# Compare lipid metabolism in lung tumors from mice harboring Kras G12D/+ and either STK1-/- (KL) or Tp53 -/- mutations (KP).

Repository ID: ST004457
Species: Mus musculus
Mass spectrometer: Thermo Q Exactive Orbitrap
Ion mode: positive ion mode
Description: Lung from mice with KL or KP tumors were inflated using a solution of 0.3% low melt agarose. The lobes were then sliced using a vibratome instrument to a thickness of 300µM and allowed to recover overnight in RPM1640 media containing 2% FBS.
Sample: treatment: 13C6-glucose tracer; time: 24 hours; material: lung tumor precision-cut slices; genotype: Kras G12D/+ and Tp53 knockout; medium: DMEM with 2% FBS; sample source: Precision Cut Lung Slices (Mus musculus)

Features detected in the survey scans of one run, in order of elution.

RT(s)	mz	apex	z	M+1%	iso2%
837	811.604	6.6e5	-	-	-
837	729.637	6.5e5	-	-	-
837	579.534	7.6e6	1	37	9
837	929.756	2.6e6	-	-	-
837	730.574	6.3e5	-	-	-
838	951.821	1.8e6	-	-	-
838	971.789	1.0e6	-	-	-
838	656.594	7.4e5	-	-	-
838	822.826	7.2e5	-	-	-
838	1526.351	6.2e5	1	71	-
838	670.610	3.9e6	1	47	-
838	809.782	2.7e6	1	59	-
838	836.760	2.3e6	-	-	-
838	852.683	2.1e6	1	59	-
838	800.653	1.5e6	1	56	-
838	824.833	6.3e5	-	-	-
839	776.652	3.8e6	1	51	18
839	805.769	2.6e6	1	63	-
839	927.819	2.2e6	-	-	-
839	950.816	1.8e6	-	-	-
839	839.771	1.6e6	1	29	-
839	876.645	1.4e6	-	-	-
839	891.726	1.3e6	1	46	-
839	858.792	1.1e6	-	-	-
839	1504.369	7.1e5	-	-	-
839	853.715	6.5e5	-	-	-
839	688.587	5.4e6	1	50	14
839	684.649	1.5e6	1	48	-
839	671.561	1.1e6	1	42	-
839	952.825	7.0e5	-	-	-
840	874.653	3.0e6	-	-	-
840	692.655	2.9e6	1	62	16
840	803.762	2.2e6	1	75	-
840	760.622	1.3e6	1	44	-
840	728.633	1.1e6	-	-	-
840	717.613	7.4e5	1	65	-
840	800.707	7.1e6	1	39	-
840	797.742	5.5e6	1	51	-
840	807.776	2.9e6	1	59	-
840	811.789	2.0e6	1	61	79
